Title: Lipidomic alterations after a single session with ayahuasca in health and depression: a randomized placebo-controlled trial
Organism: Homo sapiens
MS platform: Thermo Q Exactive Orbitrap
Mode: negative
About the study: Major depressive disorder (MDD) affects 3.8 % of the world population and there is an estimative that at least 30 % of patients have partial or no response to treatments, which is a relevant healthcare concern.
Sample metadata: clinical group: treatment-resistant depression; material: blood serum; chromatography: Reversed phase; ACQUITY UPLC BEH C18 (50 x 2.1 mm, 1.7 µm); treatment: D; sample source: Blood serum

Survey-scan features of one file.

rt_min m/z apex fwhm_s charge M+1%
11.15 936.5955 6.5e5 12 - -
11.17 794.5720 9.7e5 13 1 54
11.17 908.5649 6.6e5 13 1 62
11.17 1039.5289 6.5e5 13 1 89
11.17 351.2209 5.6e5 31 - -
11.18 831.5452 2.9e6 16 1 52
11.18 830.5486 2.7e6 16 - -
11.18 875.5734 6.1e5 20 - -
11.20 853.5905 1.1e7 15 1 66
11.20 857.5664 2.0e6 18 - -
11.20 793.5671 1.7e6 13 - -
11.21 935.5938 9.8e5 13 - -
11.21 986.5988 6.3e5 16 1 89
11.21 701.5939 5.2e5 16 - -
11.22 577.5929 8.3e5 9 1 39
11.22 981.5615 5.4e5 13 - -
11.22 876.5759 5.4e5 23 - -
11.22 979.5603 5.1e5 16 - -
11.24 197.0487 1.3e7 135 - -
11.24 591.6085 8.5e5 10 1 58
11.24 198.0480 6.4e5 85 - -
11.25 715.5859 1.8e6 16 - -
11.25 929.6040 1.2e6 13 - -
11.26 985.5974 7.9e5 18 - -
11.28 778.5875 1.6e7 21 1 60
11.28 928.5988 1.4e6 15 - -
11.28 716.5878 1.2e6 15 1 43
11.28 763.5990 7.1e5 16 1 39
11.28 801.8069 6.7e5 11 1 69
11.28 831.5874 5.6e5 14 - -
11.30 467.3129 1.1e6 7 - -
11.30 895.6374 9.1e5 8 1 66
11.30 806.6180 5.0e5 20 - -
11.31 857.6153 8.8e5 12 1 72
11.31 619.6398 6.9e5 9 1 50
11.32 775.6131 6.9e7 18 1 63
11.32 751.5688 9.7e6 16 1 61
11.32 925.6304 4.7e6 16 1 75
11.32 780.5905 4.0e6 16 1 34
11.32 829.5851 2.1e6 16 1 61
11.32 901.5859 1.9e6 16 1 66
11.32 865.6067 1.2e6 14 1 64
11.32 722.5135 8.1e5 9 1 38
11.32 961.5524 5.0e5 7 - -
11.33 761.5978 2.2e6 21 1 68
11.33 803.6444 1.8e6 18 1 66
11.33 930.6062 6.4e5 17 1 49
11.34 633.6553 8.3e5 9 1 39
11.34 545.0153 6.0e5 85 - -
11.34 849.6319 5.1e5 20 - -
11.37 382.0126 6.6e5 81 - -
11.41 661.6866 6.7e5 9 1 46
11.43 675.7023 5.7e5 8 1 62
11.46 699.6149 5.3e5 21 - -
11.64 403.1971 5.4e5 101 - -
11.73 239.1288 5.4e5 96 - -
11.76 155.0713 7.1e5 130 - -
11.77 393.1711 1.3e6 130 - -
11.77 431.2285 7.1e5 98 - -
11.78 365.2671 2.0e6 124 - -
11.78 337.2361 1.5e6 120 - -
11.78 315.1809 5.6e5 71 - -
11.78 371.2074 5.4e5 52 - -
11.82 393.2678 8.7e5 96 1 25
11.82 299.1497 7.6e5 102 - -
11.82 242.2207 6.1e5 71 - -
11.82 345.2282 5.7e5 43 - -
11.83 185.1183 5.9e5 92 - -
11.83 366.2706 5.3e5 68 - -
11.84 421.2994 1.1e6 104 - -
11.84 327.2540 6.6e5 88 - -
11.85 375.1662 5.5e5 71 - -
11.86 317.1604 8.7e5 101 - -
11.86 389.1821 5.6e5 79 - -
11.88 325.3112 5.7e5 70 - -
11.88 363.2027 5.4e5 79 - -
11.89 255.1967 1.8e6 95 - -
11.90 271.2281 6.5e5 89 - -
11.91 241.2173 2.9e6 135 - -
11.91 381.2625 5.9e5 75 - -
11.91 684.5978 5.4e5 60 - -
11.92 686.5691 7.2e5 86 - -
11.92 359.2075 5.1e5 44 - -
11.93 213.1860 1.5e6 93 - -
11.93 298.2468 5.1e5 83 - -
11.95 283.2643 2.3e7 113 - -
11.95 293.1759 1.9e6 105 - -
11.95 407.1867 1.3e6 118 - -
11.95 683.5946 9.9e5 56 - -
11.95 301.1656 6.4e5 64 - -
11.95 275.1501 5.2e5 78 - -
11.96 373.1868 7.8e5 88 - -
11.96 285.2072 6.6e5 81 - -
11.96 253.2173 6.1e5 63 - -
11.96 403.2338 5.4e5 58 - -
11.96 227.1653 5.2e5 88 - -
11.97 659.5502 1.0e6 104 - -
11.97 273.1345 9.2e5 120 - -
11.97 215.1289 5.4e5 84 - -
11.98 281.2486 1.2e6 91 - -
